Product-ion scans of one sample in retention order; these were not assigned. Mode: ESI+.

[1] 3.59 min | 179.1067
93.0702 <29>
107.0857 <52>
121.0649 <18>
133.1011 <100>
134.9559 <22>
150.9506 <20>
155.9747 <31>
161.0959 <70>
174.9845 <25>
179.1065 <58>

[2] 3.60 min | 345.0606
257.1159 <4>
285.0385 <11>
301.0333 <5>
313.0337 <100>
314.0393 <14>
315.0124 <10>
329.0273 <8>
330.0364 <96>
331.0384 <7>
345.0598 <73>

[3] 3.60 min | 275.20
81.0704 <57>
91.0544 <39>
93.0703 <44>
95.0859 <47>
105.0700 <92>
119.0855 <83>
133.1012 <100>
145.1008 <43>
147.1166 <83>
275.2005 <93>

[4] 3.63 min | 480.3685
121.1011 <40>
135.1167 <67>
173.1324 <43>
187.1478 <54>
217.1581 <37>
235.1688 <49>
391.2987 <38>
409.3096 <79>
427.3203 <100>
445.3310 <40>

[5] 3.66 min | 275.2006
81.0703 <63>
91.0545 <48>
95.0857 <37>
105.0700 <77>
107.0856 <42>
119.0856 <75>
133.1010 <100>
145.1009 <34>
147.1167 <61>
275.2001 <94>

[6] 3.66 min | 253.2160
67.0548 <57>
69.0704 <100>
81.0703 <70>
83.0859 <66>
95.0857 <86>
97.1014 <60>
109.1013 <40>
121.1012 <53>
133.1010 <39>
135.1166 <45>

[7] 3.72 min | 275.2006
81.0703 <47>
91.0546 <50>
93.0701 <40>
95.0858 <36>
105.0701 <91>
119.0856 <87>
133.1010 <100>
145.1009 <39>
147.1166 <88>
275.2005 <91>

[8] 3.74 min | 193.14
72.0449 <4>
100.0760 <8>
119.0492 <100>
120.0525 <17>
193.1415 <12>

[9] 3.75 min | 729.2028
69.0341 <8>
97.0286 <100>
139.0388 <24>
157.0493 <9>
305.0799 <6>
333.0750 <17>
337.1068 <12>
351.0865 <13>
363.0861 <21>
381.0966 <34>

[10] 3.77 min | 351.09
249.0910 <23>
262.0618 <14>
275.0693 <15>
277.0853 <64>
289.0498 <28>
293.0804 <24>
307.0957 <77>
321.0753 <80>
333.0756 <16>
351.0856 <100>

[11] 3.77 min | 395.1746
96.0809 <2>
98.0966 <100>
99.1000 <2>
182.1537 <17>
311.1164 <55>
312.1198 <2>
323.0902 <4>
351.0856 <6>

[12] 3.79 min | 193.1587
93.0702 <18>
105.0701 <23>
107.0857 <69>
111.0806 <22>
119.0492 <52>
119.0856 <31>
133.1011 <40>
135.1167 <100>
175.1479 <67>
193.1584 <71>

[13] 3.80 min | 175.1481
69.0704 <8>
81.0703 <14>
93.0702 <6>
95.0858 <16>
105.0701 <18>
107.0857 <8>
119.0856 <56>
133.1011 <63>
147.1167 <14>
175.1479 <100>

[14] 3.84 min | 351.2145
67.0546 <5>
81.0701 <3>
105.8740 <4>
277.0856 <6>
293.0802 <12>
307.0946 <7>
321.0750 <7>
351.2137 <100>

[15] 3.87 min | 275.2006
81.0703 <36>
91.0545 <45>
105.0701 <76>
107.0857 <31>
119.0855 <72>
131.0854 <31>
133.1011 <100>
145.1010 <35>
147.1166 <69>
275.2000 <81>

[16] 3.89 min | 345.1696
203.0700 <18>
203.1062 <6>
207.0648 <29>
217.1217 <6>
221.0804 <100>
222.0838 <6>
235.0961 <16>
249.1116 <10>
261.1117 <17>
317.1745 <9>

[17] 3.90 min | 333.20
111.0806 <9>
163.0751 <9>
188.1195 <18>
197.0959 <20>
214.1351 <10>
267.1740 <68>
285.1844 <22>
300.2080 <100>
301.2109 <12>
333.2031 <19>

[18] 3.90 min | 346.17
203.0701 <18>
203.1062 <7>
207.0650 <30>
208.0683 <8>
221.0806 <100>
222.0839 <29>
235.0962 <15>
249.1118 <11>
261.1118 <15>
317.1742 <7>

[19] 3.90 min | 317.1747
163.0752 <10>
203.0701 <20>
203.1063 <9>
207.0651 <46>
217.1218 <12>
221.0806 <100>
235.0962 <19>
249.1118 <14>
261.1119 <21>
317.1743 <13>

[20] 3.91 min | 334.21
111.0806 <14>
163.0753 <13>
173.0960 <13>
188.1194 <21>
197.0959 <28>
267.1740 <73>
268.1775 <30>
285.1846 <25>
300.2081 <100>
301.2113 <46>

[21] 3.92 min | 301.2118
111.0806 <23>
173.0960 <38>
188.1193 <28>
197.0959 <84>
198.0994 <19>
211.1115 <20>
213.1270 <24>
214.1341 <23>
267.1740 <100>
268.1773 <30>

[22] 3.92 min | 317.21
163.0750 <10>
203.0701 <22>
203.1061 <8>
207.0651 <51>
217.1218 <12>
221.0806 <100>
235.0964 <17>
249.1118 <14>
261.1119 <20>
317.2086 <8>

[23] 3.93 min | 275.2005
81.0703 <43>
91.0546 <45>
93.0702 <32>
95.0858 <32>
105.0701 <75>
107.0856 <30>
119.0856 <68>
133.1012 <100>
147.1167 <69>
275.2003 <82>

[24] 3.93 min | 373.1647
161.0959 <30>
171.0802 <7>
174.0673 <17>
181.0498 <3>
189.0909 <100>
190.0938 <6>
217.0857 <56>
218.0895 <4>
234.0886 <7>
249.1115 <10>

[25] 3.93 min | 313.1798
121.1012 <8>
159.0802 <7>
161.0595 <96>
165.1275 <34>
187.0756 <19>
211.0749 <8>
215.1062 <12>
218.8677 <7>
227.1065 <100>
228.1094 <7>

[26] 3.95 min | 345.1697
203.0700 <17>
207.0650 <29>
217.1219 <7>
221.0806 <100>
235.0963 <14>
249.1124 <10>
261.1118 <18>
299.1640 <7>
317.1749 <8>
345.1684 <6>

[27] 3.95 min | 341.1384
211.0751 <25>
225.0908 <68>
239.0701 <35>
253.0856 <30>
253.1219 <21>
254.0934 <100>
254.1308 <12>
255.0974 <10>
271.0956 <9>
341.1381 <42>

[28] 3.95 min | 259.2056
95.0859 <36>
105.0701 <29>
107.0858 <29>
119.0855 <31>
133.1011 <27>
145.1009 <49>
159.1166 <54>
173.1324 <56>
201.1635 <100>
259.2049 <31>

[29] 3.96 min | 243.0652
141.0697 <50>
169.0645 <100>
170.0679 <8>
179.0606 <6>
183.0439 <100>
184.0505 <20>
197.0595 <77>
198.0624 <7>
201.0547 <13>
243.0643 <13>

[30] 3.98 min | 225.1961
55.0549 <2>
61.0403 <10>
83.0859 <14>
100.1123 <85>
101.1157 <3>
143.1177 <20>
225.1959 <100>

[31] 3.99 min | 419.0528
66.0040 <100>
114.0912 <45>
201.7972 <32>
390.3303 <30>

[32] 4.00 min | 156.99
53.9397 <6>
74.9380 <29>
78.9975 <8>
92.9484 <11>
97.0079 <17>
106.9921 <42>
115.9642 <100>
125.0025 <53>
126.9554 <7>
133.9746 <22>

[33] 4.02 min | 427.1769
299.0543 <5>
355.1171 <100>
356.1219 <11>
409.1644 <11>
427.1743 <5>

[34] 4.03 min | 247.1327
169.1009 <70>
170.1042 <7>
171.0804 <15>
183.1167 <32>
187.1118 <13>
211.1113 <100>
212.1145 <12>
224.9273 <9>
229.1210 <16>
247.1317 <16>

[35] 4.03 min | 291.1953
79.0546 <44>
81.0703 <58>
93.0702 <40>
105.0701 <42>
107.0857 <46>
109.0649 <51>
119.0856 <78>
135.0803 <100>
145.1011 <54>
147.0801 <58>

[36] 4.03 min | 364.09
319.0595 <14>
320.0637 <6>
347.0544 <17>
348.0612 <21>
349.0656 <8>
350.0683 <1>
364.0891 <100>

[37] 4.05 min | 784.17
64.8939 <19>
242.8149 <3>
363.0883 <3>
386.6688 <3>
403.0297 <4>
403.0789 <100>
404.0822 <39>
575.6258 <3>
595.8617 <3>
666.2890 <3>

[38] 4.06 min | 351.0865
247.0750 <25>
249.0906 <58>
275.0696 <100>
276.0746 <17>
277.0856 <76>
303.0647 <26>
306.0881 <15>
319.0599 <85>
321.0753 <90>
333.0755 <38>

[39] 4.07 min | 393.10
149.0232 <9>
304.0728 <9>
320.0677 <9>
322.0833 <20>
335.0908 <16>
348.0624 <39>
350.0778 <13>
363.0860 <31>
378.0721 <9>
393.0962 <100>

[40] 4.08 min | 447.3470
133.1011 <35>
135.1167 <100>
159.1167 <38>
161.1322 <26>
173.1323 <20>
177.1272 <36>
201.1636 <19>
215.1791 <23>
393.3146 <20>
411.3255 <43>

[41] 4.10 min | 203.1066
69.0341 <7>
107.0494 <10>
147.1166 <8>
157.1009 <12>
174.0673 <11>
175.0755 <11>
175.1115 <27>
185.0959 <6>
188.0831 <21>
203.1065 <100>

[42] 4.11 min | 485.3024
91.0616 <5>
95.0856 <6>
107.0850 <7>
114.0912 <9>
121.1017 <7>
133.1007 <5>
145.1008 <5>
227.2383 <5>
485.3016 <100>

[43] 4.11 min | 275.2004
81.0702 <50>
91.0545 <49>
93.0703 <34>
95.0859 <40>
105.0701 <87>
107.0856 <35>
119.0856 <90>
133.1011 <98>
147.1165 <74>
275.2000 <100>

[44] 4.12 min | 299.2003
95.0859 <27>
123.1170 <34>
163.0751 <100>
189.0910 <31>
203.1071 <58>
211.1119 <31>
213.1266 <28>
215.1069 <35>
229.1219 <30>
299.1999 <53>

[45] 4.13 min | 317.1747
163.0751 <42>
219.1013 <98>
221.0803 <47>
233.0803 <61>
239.1067 <24>
247.0962 <100>
257.1169 <30>
271.1693 <18>
281.1533 <59>
299.1635 <36>

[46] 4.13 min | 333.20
64.0538 <44>
80.0237 <19>
95.0856 <5>
161.0934 <5>
217.1196 <100>
259.1678 <6>
286.8541 <5>
301.1772 <16>
315.1942 <13>
333.2036 <27>

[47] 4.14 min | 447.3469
133.1011 <34>
135.1167 <100>
145.1010 <21>
159.1167 <35>
161.1324 <23>
173.1325 <20>
177.1272 <34>
215.1794 <26>
240.2317 <24>
411.3257 <40>

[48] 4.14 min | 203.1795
81.0703 <21>
95.0859 <59>
105.0701 <19>
107.0858 <33>
109.1013 <37>
121.1012 <19>
133.1011 <19>
147.1167 <45>
161.1324 <19>
203.1793 <100>

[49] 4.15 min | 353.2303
67.0548 <14>
81.0703 <11>
91.0547 <8>
93.0704 <10>
95.0858 <15>
107.0857 <7>
109.1014 <11>
114.0912 <9>
119.0855 <11>
353.2288 <100>

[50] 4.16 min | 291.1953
81.0703 <66>
93.0702 <50>
95.0859 <52>
119.0856 <52>
121.1013 <50>
163.0750 <50>
165.0911 <45>
179.0701 <100>
179.1065 <81>
273.1847 <44>

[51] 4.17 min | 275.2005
81.0703 <43>
91.0545 <38>
93.0702 <36>
95.0859 <33>
105.0700 <75>
107.0856 <45>
119.0856 <71>
133.1010 <100>
147.1165 <71>
275.2000 <93>

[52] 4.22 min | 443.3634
70.0658 <4>
114.0912 <7>
126.1275 <8>
147.1165 <4>
161.1322 <10>
255.2104 <37>
300.2319 <5>
425.3519 <24>
426.3560 <5>
443.3629 <100>

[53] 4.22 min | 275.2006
81.0703 <49>
91.0546 <47>
93.0702 <39>
95.0859 <42>
105.0701 <83>
107.0858 <37>
119.0856 <90>
133.1011 <100>
147.1167 <77>
275.2004 <99>

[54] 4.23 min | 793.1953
97.0287 <8>
179.0305 <6>
239.0515 <6>
299.0735 <100>
353.0811 <6>
397.1117 <12>
403.0288 <5>
403.0782 <91>
404.0810 <8>
413.1075 <31>

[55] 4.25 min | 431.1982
119.0604 <2>
195.0915 <10>
220.0867 <100>
221.0902 <7>
237.1132 <21>
238.1162 <2>
313.1444 <54>
314.1471 <5>
431.1972 <83>

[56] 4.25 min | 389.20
175.0753 <100>
175.1113 <23>
176.0824 <18>
181.0860 <23>
192.0778 <19>
195.1010 <24>
203.1064 <51>
207.1009 <21>
359.0404 <33>
374.0632 <27>

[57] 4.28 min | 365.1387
275.1063 <6>
289.0851 <5>
290.0933 <4>
303.1013 <28>
318.0885 <4>
319.0959 <6>
320.1041 <41>
321.1075 <4>
333.1119 <100>
334.1153 <12>

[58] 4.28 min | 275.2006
81.0703 <47>
91.0545 <42>
93.0702 <39>
95.0858 <34>
105.0701 <75>
107.0857 <37>
119.0856 <87>
133.1011 <100>
147.1166 <60>
275.2003 <82>

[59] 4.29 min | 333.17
221.0810 <21>
259.0968 <16>
260.0822 <16>
275.1062 <37>
289.0855 <100>
290.0926 <59>
302.0935 <17>
303.1008 <85>
317.0807 <12>
318.0884 <55>

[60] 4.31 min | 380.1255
288.0777 <3>
289.0850 <5>
290.0926 <6>
305.0804 <15>
317.0805 <100>
318.0876 <50>
319.0955 <19>
320.1013 <4>
333.0753 <31>
348.0984 <11>

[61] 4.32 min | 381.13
289.0842 <6>
290.0922 <8>
305.0803 <14>
317.0805 <100>
318.0861 <71>
319.0938 <31>
320.1000 <8>
333.0753 <29>
334.0788 <11>
348.0985 <10>

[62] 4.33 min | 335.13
274.0983 <6>
277.1219 <14>
289.0854 <5>
290.0919 <11>
291.0968 <4>
303.1011 <20>
304.1067 <9>
305.1161 <21>
320.1032 <5>
335.1272 <100>

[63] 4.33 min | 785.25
195.9987 <5>
305.3704 <4>
333.1126 <8>
403.1154 <87>
404.1185 <100>
405.1268 <41>
704.7575 <5>

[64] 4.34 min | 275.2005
81.0703 <41>
91.0546 <43>
93.0702 <33>
95.0858 <33>
105.0701 <80>
119.0857 <73>
133.1012 <100>
145.1013 <33>
147.1168 <72>
275.2003 <94>

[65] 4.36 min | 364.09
263.1066 <16>
289.0858 <29>
291.1013 <52>
303.0654 <58>
307.0964 <24>
321.1122 <100>
333.1122 <34>
334.1157 <16>
335.0914 <74>
347.0913 <17>

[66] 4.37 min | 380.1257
288.0788 <4>
289.0848 <6>
290.0934 <6>
305.0809 <13>
317.0809 <100>
318.0878 <51>
319.0960 <20>
320.1008 <5>
333.0759 <31>
348.0995 <10>

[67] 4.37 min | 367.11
276.0740 <17>
290.0894 <24>
292.1047 <51>
304.0685 <52>
308.0998 <25>
322.1154 <100>
323.1183 <25>
336.0948 <65>
337.0973 <19>
367.1080 <22>

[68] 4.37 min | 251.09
160.0520 <9>
197.0248 <14>
205.0216 <11>
206.0301 <34>
218.0575 <24>
219.0196 <18>
228.0250 <35>
235.0602 <9>
236.0679 <41>
251.0913 <100>

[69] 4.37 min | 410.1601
289.0855 <11>
291.1015 <19>
292.1040 <7>
303.0653 <18>
321.1120 <46>
322.1147 <17>
335.0908 <29>
336.0962 <11>
365.1021 <100>
366.1056 <39>

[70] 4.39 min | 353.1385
202.0988 <14>
233.0957 <15>
261.0909 <51>
265.1221 <17>
278.0938 <16>
293.1172 <52>
294.1241 <34>
295.0968 <14>
310.1198 <100>
325.1432 <68>

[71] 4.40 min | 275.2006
81.0703 <40>
91.0547 <45>
105.0701 <81>
119.0857 <86>
133.1012 <95>
145.1011 <46>
147.1168 <90>
159.1167 <43>
173.1324 <40>
275.2005 <100>

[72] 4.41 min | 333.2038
93.0698 <3>
260.0819 <4>
275.1071 <14>
289.0851 <33>
290.0929 <27>
291.0954 <3>
302.0934 <9>
303.1018 <29>
318.0887 <23>
333.2025 <100>

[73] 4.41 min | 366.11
291.1008 <53>
292.1041 <25>
303.0648 <55>
304.0688 <28>
307.0959 <27>
321.1116 <100>
322.1151 <50>
335.0903 <56>
336.0940 <34>
366.1050 <38>

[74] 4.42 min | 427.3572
95.0859 <71>
97.0650 <42>
107.0857 <53>
109.1014 <45>
121.1012 <94>
135.1167 <80>
163.1481 <100>
217.1946 <38>
219.1740 <51>
237.1845 <46>

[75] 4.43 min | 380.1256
95.0866 <2>
289.0865 <6>
290.0930 <11>
305.0808 <16>
317.0802 <100>
318.0876 <52>
319.0960 <23>
323.7655 <2>
333.0752 <34>
348.0979 <12>

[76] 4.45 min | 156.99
74.9380 <29>
78.9975 <7>
92.9484 <10>
97.0078 <13>
106.9921 <31>
113.9637 <4>
115.9641 <100>
125.0025 <43>
126.9553 <4>
133.9745 <19>

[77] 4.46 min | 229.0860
159.0439 <17>
173.0596 <5>
175.0388 <45>
176.0425 <3>
187.0388 <34>
187.0749 <10>
201.0544 <12>
201.0912 <3>
211.0750 <3>
229.0857 <100>

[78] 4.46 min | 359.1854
217.0857 <15>
217.1201 <4>
221.0806 <38>
231.1378 <5>
235.0962 <100>
236.0995 <6>
249.1116 <17>
263.1270 <11>
275.1272 <16>
331.1892 <7>

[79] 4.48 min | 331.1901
98.9844 <11>
217.0860 <21>
221.0803 <58>
231.1377 <10>
235.0961 <100>
249.1120 <24>
263.1271 <18>
275.1271 <21>
285.8531 <8>
331.1888 <38>

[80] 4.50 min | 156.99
53.9398 <4>
74.9380 <32>
78.9975 <6>
92.9484 <12>
97.0079 <14>
106.9922 <33>
115.9642 <100>
125.0026 <46>
126.9555 <4>
133.9745 <20>

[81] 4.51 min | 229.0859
67.0549 <10>
109.1011 <11>
159.0437 <16>
173.0597 <8>
175.0388 <43>
187.0386 <33>
187.0749 <12>
201.0536 <11>
201.0917 <3>
229.0857 <100>

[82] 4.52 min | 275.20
81.0703 <37>
91.0546 <36>
93.0702 <34>
95.0858 <41>
105.0700 <64>
119.0856 <77>
133.1012 <86>
147.1167 <78>
159.1166 <45>
275.2002 <100>

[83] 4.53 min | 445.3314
95.0858 <22>
107.0857 <25>
133.1011 <54>
135.1167 <100>
159.1167 <33>
173.1324 <24>
177.1272 <28>
231.1739 <33>
391.2973 <23>
409.3093 <48>

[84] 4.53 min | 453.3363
95.0858 <55>
107.0858 <58>
109.1014 <45>
119.0858 <55>
121.1014 <48>
133.1013 <45>
159.1167 <54>
187.1480 <55>
189.1634 <77>
201.1636 <100>

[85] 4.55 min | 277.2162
67.0548 <38>
79.0547 <49>
81.0703 <55>
93.0702 <100>
95.0858 <51>
107.0857 <75>
121.1012 <80>
135.1167 <76>
149.1323 <39>
277.2159 <36>

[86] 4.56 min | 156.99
74.9380 <32>
78.9974 <5>
92.9484 <10>
97.0079 <13>
106.9921 <29>
110.0714 <4>
115.9642 <100>
125.0025 <37>
126.9553 <4>
133.9745 <21>

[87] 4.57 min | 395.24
98.0967 <100>
99.1001 <3>
182.1538 <15>
311.1169 <53>
312.1200 <5>
319.0958 <7>
320.1035 <8>
336.0983 <8>
351.1217 <4>
395.2420 <6>

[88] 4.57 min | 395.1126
98.0966 <100>
311.1168 <49>
319.0958 <66>
320.1033 <88>
321.1103 <33>
336.0985 <62>
347.0907 <26>
351.1215 <34>
364.0931 <32>
395.1122 <40>

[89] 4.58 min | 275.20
81.0702 <45>
91.0545 <41>
93.0702 <35>
105.0700 <87>
107.0858 <41>
119.0855 <68>
133.1011 <100>
145.1012 <40>
147.1166 <77>
275.1999 <89>

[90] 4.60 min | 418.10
67.0551 <58>
73.0286 <53>
95.0496 <66>
95.0858 <81>
109.1013 <100>
114.0914 <67>
232.1069 <59>
233.1137 <83>
293.0099 <61>
329.2088 <64>

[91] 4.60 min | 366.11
263.1062 <28>
289.0855 <82>
290.0892 <43>
291.1007 <48>
292.1044 <19>
317.0805 <16>
333.0754 <100>
334.0789 <50>
335.0906 <53>
336.0943 <31>

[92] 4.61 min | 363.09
277.0856 <100>
278.0889 <9>
291.0647 <6>
305.0804 <57>
306.0840 <6>
320.0673 <7>
333.0754 <88>
334.0790 <10>
335.0909 <14>
363.0858 <46>

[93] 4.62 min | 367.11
264.1099 <24>
290.0894 <85>
291.0942 <29>
292.1047 <45>
318.0840 <16>
334.0792 <100>
335.0826 <35>
336.0946 <52>
337.0976 <18>
348.0947 <18>

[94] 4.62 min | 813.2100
120.8515 <2>
357.3288 <2>
363.0894 <3>
417.0946 <95>
418.0982 <100>
419.1006 <24>
760.7300 <2>

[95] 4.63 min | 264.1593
57.0706 <16>
93.0339 <5>
95.0495 <21>
111.0442 <10>
123.0442 <94>
124.0476 <4>
149.0233 <24>
166.0498 <100>
167.0533 <5>
264.1590 <14>

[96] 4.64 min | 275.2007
81.0704 <51>
91.0547 <43>
93.0702 <38>
95.0859 <45>
105.0702 <74>
119.0858 <90>
133.1013 <100>
147.1169 <88>
159.1168 <36>
275.2002 <99>

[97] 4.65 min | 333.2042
219.1021 <4>
249.0911 <16>
261.1139 <3>
277.0858 <100>
278.0884 <11>
289.0871 <3>
290.0583 <10>
305.0807 <12>
318.0507 <3>
333.2034 <35>

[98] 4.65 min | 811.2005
64.0924 <26>
64.0960 <7>
160.0353 <3>
269.0929 <3>
351.7494 <2>
417.0945 <100>
418.0948 <12>
623.2259 <4>
731.0237 <3>
732.6440 <2>

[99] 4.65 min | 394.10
98.0967 <28>
277.0857 <38>
305.0804 <34>
311.1172 <17>
319.0958 <21>
320.1036 <22>
321.1113 <52>
333.0753 <54>
335.0902 <15>
363.0859 <100>

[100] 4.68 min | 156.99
72.9376 <3>
74.9380 <30>
78.9974 <5>
92.9484 <10>
97.0079 <10>
106.9921 <26>
115.9642 <100>
125.0025 <31>
126.9555 <3>
133.9745 <19>

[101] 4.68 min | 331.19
231.1012 <46>
243.1012 <26>
243.1375 <26>
271.1325 <56>
271.1683 <36>
285.1475 <31>
285.1843 <25>
299.1610 <29>
313.1796 <100>
331.1864 <33>

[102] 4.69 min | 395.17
98.0966 <100>
182.1535 <16>
305.0800 <15>
311.1169 <54>
319.0952 <13>
320.1030 <18>
333.0752 <32>
336.0986 <15>
363.0858 <41>
364.0912 <13>

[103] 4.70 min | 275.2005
81.0703 <50>
91.0545 <48>
93.0702 <41>
105.0701 <73>
107.0857 <38>
119.0855 <78>
133.1010 <94>
147.1165 <64>
159.1166 <42>
275.1999 <100>

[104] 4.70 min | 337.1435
262.0988 <4>
275.1068 <3>
277.1217 <4>
290.0932 <13>
291.1000 <10>
305.1165 <41>
306.1220 <9>
307.0976 <6>
322.1193 <23>
337.1429 <100>

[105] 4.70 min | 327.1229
149.0230 <44>
197.0595 <22>
211.0751 <12>
251.1059 <18>
268.0724 <25>
281.0804 <100>
281.1164 <53>
282.0879 <61>
283.0918 <17>
309.1114 <21>

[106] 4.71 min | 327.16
149.0231 <46>
197.0593 <21>
211.0750 <12>
251.1062 <18>
268.0725 <26>
281.0805 <100>
281.1164 <54>
282.0865 <25>
283.0915 <15>
309.1117 <23>

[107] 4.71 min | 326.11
149.0231 <24>
197.0586 <7>
225.0912 <7>
251.1073 <9>
268.0725 <13>
281.0803 <64>
281.1163 <31>
282.0882 <100>
283.0923 <9>
309.1115 <12>

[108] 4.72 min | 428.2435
60.0449 <12>
71.0861 <9>
88.1124 <32>
130.1225 <70>
183.0800 <9>
199.0750 <27>
211.0750 <100>
253.1218 <57>
340.1907 <9>
382.2385 <21>

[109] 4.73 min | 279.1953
67.0548 <70>
69.0704 <68>
81.0703 <100>
93.0702 <50>
95.0858 <95>
109.1013 <48>
133.1010 <47>
147.1167 <58>
149.0231 <48>
261.1847 <70>

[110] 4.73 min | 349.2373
69.0704 <60>
81.0703 <87>
93.0700 <76>
95.0857 <80>
105.0700 <78>
107.0857 <74>
133.1011 <94>
145.1010 <78>
147.1166 <71>
275.1999 <100>

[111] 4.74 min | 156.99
74.9380 <32>
78.9975 <5>
92.9484 <10>
97.0079 <12>
106.9921 <26>
113.9639 <3>
115.9642 <100>
125.0025 <33>
126.9552 <3>
133.9745 <20>

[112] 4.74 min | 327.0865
149.0231 <5>
199.0750 <7>
213.0905 <5>
225.0903 <7>
227.1062 <9>
281.0807 <12>
281.1169 <7>
282.0877 <7>
309.0752 <6>
327.0860 <100>

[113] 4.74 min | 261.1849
81.0702 <45>
93.0701 <44>
95.0858 <54>
105.0700 <55>
119.0857 <45>
133.1012 <62>
145.1010 <49>
147.1168 <59>
159.1166 <40>
261.1848 <100>

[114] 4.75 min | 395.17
98.0967 <100>
182.1538 <14>
277.0847 <4>
305.0805 <4>
311.1167 <55>
319.0968 <4>
320.1043 <5>
333.0768 <8>
363.0851 <9>
364.0914 <3>

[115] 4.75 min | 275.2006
81.0703 <57>
91.0545 <50>
93.0702 <39>
95.0857 <40>
105.0701 <78>
107.0858 <42>
119.0856 <83>
133.1010 <100>
147.1168 <88>
275.2005 <99>

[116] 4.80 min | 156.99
74.9380 <34>
78.9974 <5>
92.9484 <11>
97.0078 <9>
106.9921 <25>
113.9637 <3>
115.9641 <100>
125.0025 <32>
126.9553 <4>
133.9745 <21>

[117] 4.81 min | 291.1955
81.0702 <100>
93.0702 <58>
95.0858 <78>
107.0856 <64>
119.0855 <63>
135.0804 <63>
149.0962 <67>
245.1902 <68>
273.1843 <95>
291.1946 <77>

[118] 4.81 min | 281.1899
69.0704 <27>
97.1015 <16>
171.0801 <27>
183.0802 <35>
185.0959 <46>
197.0957 <100>
199.1117 <23>
211.1114 <64>
225.1268 <37>
281.1897 <21>

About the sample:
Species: Euphorbiaceae
Acquired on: Q-Exactive Plus
Preparation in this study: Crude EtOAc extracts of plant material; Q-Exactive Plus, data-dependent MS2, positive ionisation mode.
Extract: ethyl acetate
Method: Q-Exactive Plus, ddMS2, positive mode
Setting: New Caledonia
Material: plant crude extract
Data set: New Caledonian Euphorbiaceae part1
